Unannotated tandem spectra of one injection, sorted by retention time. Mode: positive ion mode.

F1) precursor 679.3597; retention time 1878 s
vs over 50%: 619.4836 / 660.6873 / 661.5732 / 662.5247
s 15 to 50%: 184.0086 / 494.4794 / 590.4197 / 621.3459 / 622.5573
m 4 to 15%: 197.2025 / 285.2562 / 406.3030 / 486.4954 / 555.5579 / 616.6531 / 617.6815 / 623.3463 / 634.6968

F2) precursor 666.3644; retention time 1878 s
vs over 50%: 621.3069
s 15 to 50%: 509.1822
m 4 to 15%: 271.2043 / 279.1129 / 335.1750 / 433.1512 / 453.1201 / 565.2453
w up to 4%: 215.1417 / 223.0509 / 243.1727

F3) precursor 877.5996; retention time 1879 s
vs over 50%: 219.1731 / 336.1901
s 15 to 50%: 364.1848
m 4 to 15%: 163.1109 / 396.2110 / 470.2255 / 498.2939 / 554.3558 / 660.3972
w up to 4%: 184.0723 / 203.1413 / 207.1729 / 252.1335 / 280.1285 / 346.1748 / 442.2308 / 716.4669 / 772.5269

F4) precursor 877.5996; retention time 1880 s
vs over 50%: 470.2336 / 576.2704
s 15 to 50%: 219.1224 / 364.1737 / 396.1790 / 558.2888 / 632.3741 / 688.3591 / 772.5702
m 4 to 15%: 336.1627 / 442.2720 / 526.3127 / 554.3740 / 614.2610 / 631.6567 / 660.4805 / 720.4542 / 776.4011

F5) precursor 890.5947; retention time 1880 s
vs over 50%: 184.0723
s 15 to 50%: 509.2007
m 4 to 15%: 91.0540 / 124.9366 / 195.0014 / 207.9964 / 326.7750 / 443.1836 / 485.2022 / 486.1943 / 503.2093 / 510.2064 / 511.2139 / 512.2147 / 529.2286 / 530.2259 / 713.0398 / 803.5496

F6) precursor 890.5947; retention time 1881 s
vs over 50%: 705.6276 / 872.5521 / 890.6010
s 15 to 50%: 361.2019 / 363.3169 / 387.2772 / 485.2879 / 511.3419 / 652.4806 / 718.4746 / 724.2573 / 803.5922
m 4 to 15%: 486.2746 / 509.2281 / 524.3908 / 622.4681 / 771.3259 / 809.5221

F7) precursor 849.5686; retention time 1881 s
vs over 50%: 219.1732
s 15 to 50%: 163.1110 / 336.1902 / 364.1850
m 4 to 15%: 346.1744 / 396.2115 / 470.2260 / 498.2940 / 554.3565 / 576.2671 / 660.3978
w up to 4%: 184.0725 / 207.1732 / 280.1278 / 442.2308 / 526.2885 / 604.3350 / 632.3282

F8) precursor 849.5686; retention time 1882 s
vs over 50%: 396.2064 / 558.2946 / 576.2928 / 614.3442 / 632.2576 / 776.4698
s 15 to 50%: 219.1694 / 470.2610 / 688.3977 / 720.3628 / 832.6111
m 4 to 15%: 364.1956 / 526.1736 / 576.9276 / 831.7272
w up to 4%: 203.0653 / 632.9307 / 664.6279

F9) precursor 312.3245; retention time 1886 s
vs over 50%: 294.2949 / 295.2369
s 15 to 50%: 252.1572 / 267.2937 / 276.3000 / 284.3270
m 4 to 15%: 123.1451 / 151.1473 / 152.1367 / 181.2316 / 183.1006 / 198.2080 / 220.1966 / 227.0497 / 239.1940 / 242.2317 / 253.2600 / 270.2988

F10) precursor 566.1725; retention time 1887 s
vs over 50%: 521.0923
m 4 to 15%: 223.0740 / 281.1534 / 297.1101 / 298.9708 / 372.0998 / 503.1464 / 510.2118 / 548.4283
w up to 4%: 371.1157 / 425.4507 / 506.4922 / 507.4951 / 509.3134 / 519.5235 / 522.0696 / 547.5731 / 549.3813

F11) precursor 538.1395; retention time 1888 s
vs over 50%: 521.0549
s 15 to 50%: 505.0457
m 4 to 15%: 280.9882 / 282.0669 / 282.9839 / 493.4321 / 519.6304
w up to 4%: 397.3414 / 475.3581 / 477.4452 / 478.8165 / 492.4631 / 522.2039

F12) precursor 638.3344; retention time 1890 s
vs over 50%: 583.2991 / 622.3752
s 15 to 50%: 582.3707 / 621.3910
m 4 to 15%: 454.4659 / 575.6885 / 576.5850 / 581.5488 / 584.3196 / 593.6382 / 594.6270 / 630.6490
w up to 4%: 311.3784 / 433.2307 / 524.5903 / 527.2851 / 558.5770 / 604.1504

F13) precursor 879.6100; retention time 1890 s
vs over 50%: 219.1731 / 220.1766 / 283.0180
s 15 to 50%: 336.1898 / 337.1941 / 338.1962 / 364.1856 / 365.1879 / 792.4592
m 4 to 15%: 163.1107 / 164.1148 / 184.0713 / 207.9946 / 221.1812 / 366.1882 / 555.3630 / 556.3603 / 805.4170

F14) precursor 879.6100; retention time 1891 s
vs over 50%: 471.2767 / 577.3475 / 578.3729 / 619.5348
s 15 to 50%: 219.1459 / 220.2405 / 364.1941 / 365.2371 / 396.1949 / 397.3055 / 470.2546 / 472.2722 / 559.3816 / 633.4355 / 634.3636 / 774.5997 / 792.6095 / 793.6310

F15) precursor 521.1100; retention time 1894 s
vs over 50%: 281.0394 / 503.3087
s 15 to 50%: 223.0369 / 297.0569 / 299.0198 / 502.5473
m 4 to 15%: 206.9665 / 237.2773 / 281.6974 / 293.2381 / 313.3741 / 461.4258 / 463.2348 / 475.5009 / 476.3722 / 489.2259 / 504.3736 / 505.2125

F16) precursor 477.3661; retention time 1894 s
vs over 50%: 100.1117 / 123.0822 / 123.1162 / 135.9364

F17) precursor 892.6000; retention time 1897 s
vs over 50%: 505.3326 / 506.3516 / 707.6490 / 874.6394
s 15 to 50%: 507.3160 / 508.3182 / 805.4940 / 829.5961 / 832.5487 / 833.6682
m 4 to 15%: 385.3240 / 608.2991 / 751.7314 / 756.7889 / 806.6598 / 834.5798 / 860.5992 / 875.7777

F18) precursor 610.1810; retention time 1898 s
vs over 50%: 221.0830 / 285.0081 / 355.0680
s 15 to 50%: 149.0441 / 239.0936 / 281.0496 / 299.0602 / 400.9826
m 4 to 15%: 167.0546 / 184.0723 / 225.0412 / 266.9977 / 268.9770 / 344.9743 / 415.0337 / 418.9932
w up to 4%: 147.0646 / 326.9661

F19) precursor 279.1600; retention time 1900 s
vs over 50%: 205.0238
s 15 to 50%: 148.9407 / 261.1732
m 4 to 15%: 167.0480 / 209.0748 / 219.1227 / 221.0517 / 223.0959 / 243.1993
w up to 4%: 113.1324 / 137.1207 / 187.0568 / 203.2086 / 203.9973 / 223.7435 / 233.2077 / 237.1165 / 262.1385

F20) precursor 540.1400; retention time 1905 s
vs over 50%: 523.2249
s 15 to 50%: 477.3426 / 495.4461 / 507.1400 / 522.4509
m 4 to 15%: 281.0751 / 283.0277 / 285.1031 / 410.3780 / 437.4306 / 441.4356 / 459.4086 / 480.4268 / 494.5998 / 508.4441 / 521.6554
w up to 4%: 282.0772 / 283.9958

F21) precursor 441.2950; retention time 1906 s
vs over 50%: 269.1533 / 283.2490 / 315.1628
s 15 to 50%: 287.2601 / 301.1666 / 327.3150 / 381.2168 / 385.2975 / 396.2939 / 422.7951 / 423.4790 / 424.3851
m 4 to 15%: 129.0249 / 267.2865 / 329.1436 / 367.4069 / 383.3311 / 397.0535

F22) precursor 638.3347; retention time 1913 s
vs over 50%: 582.2424
s 15 to 50%: 526.1802
m 4 to 15%: 184.0723 / 337.0215 / 393.0842 / 394.0884 / 525.1785 / 581.2387
w up to 4%: 100.1121 / 109.1007 / 164.1248 / 239.0443 / 283.2625 / 295.1063 / 338.0247 / 415.0336 / 469.1166 / 470.1187

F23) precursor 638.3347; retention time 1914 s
vs over 50%: 582.2734
s 15 to 50%: 581.3260
m 4 to 15%: 575.4499 / 593.4597 / 620.5992 / 621.3807
w up to 4%: 291.1418 / 311.3098 / 431.0164 / 453.3832 / 497.3846 / 525.3962 / 526.2792 / 533.2269 / 557.4888 / 580.7151 / 583.3126 / 619.6801

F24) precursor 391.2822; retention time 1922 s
vs over 50%: 148.9738 / 279.1616
s 15 to 50%: 113.0880 / 166.9922 / 261.0312
m 4 to 15%: 373.2974
w up to 4%: 233.0970 / 251.1598 / 275.1098 / 328.1277 / 374.2874

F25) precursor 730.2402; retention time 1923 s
vs over 50%: 371.1194 / 429.1119 / 445.1130
s 15 to 50%: 223.0158 / 355.0668 / 667.1130
m 4 to 15%: 184.0372 / 207.0011 / 281.0200 / 297.1215 / 314.8578 / 341.1116 / 519.2517 / 589.6655 / 651.2917 / 670.6105 / 711.6738
w up to 4%: 266.9923

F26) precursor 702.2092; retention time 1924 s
vs over 50%: 371.1821 / 429.0686 / 445.2096 / 667.1429 / 684.5088
s 15 to 50%: 222.9751 / 355.1589 / 364.3163 / 517.4294 / 604.7039 / 683.6189 / 685.5098
m 4 to 15%: 281.0948 / 297.1600 / 339.2831 / 467.3863 / 503.4169 / 519.1242

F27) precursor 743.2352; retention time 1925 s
vs over 50%: 570.6232 / 683.5679 / 724.4990 / 725.5098
s 15 to 50%: 184.0769 / 194.8997 / 459.3603 / 548.5417 / 571.6666 / 601.4666 / 602.6771 / 603.6232 / 644.6854 / 645.7279 / 656.4624 / 684.5060 / 685.4796 / 726.3755

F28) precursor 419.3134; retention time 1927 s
vs over 50%: 127.0509 / 275.0804
s 15 to 50%: 261.0700 / 289.0723 / 293.1200
m 4 to 15%: 71.1012 / 113.1525 / 141.1136 / 148.9451 / 279.1220
w up to 4%: 275.9539 / 307.2173 / 401.4029

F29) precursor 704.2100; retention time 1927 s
vs over 50%: 184.0685 / 447.1123 / 669.2003
s 15 to 50%: 357.0785 / 373.1465 / 429.1971 / 431.2081 / 445.2434 / 644.5685 / 685.9046 / 686.6860
m 4 to 15%: 224.0341 / 299.1784 / 371.0751 / 519.5239 / 574.6167 / 659.4763 / 687.6116

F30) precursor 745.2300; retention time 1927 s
vs over 50%: 184.0723
m 4 to 15%: 99.1236 / 114.8437 / 185.0761 / 196.0211 / 243.2673 / 394.7256 / 435.2211 / 475.1102 / 475.1393 / 512.2059

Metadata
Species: Mus musculus
Mass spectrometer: LTQ Orbitrap Velos
Material: lung
Time: 7 days
Method: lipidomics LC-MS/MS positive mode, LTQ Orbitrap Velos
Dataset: Mouse lung lipidome response to a wild type infectious clone of H7N9 Influenza virus and mutants
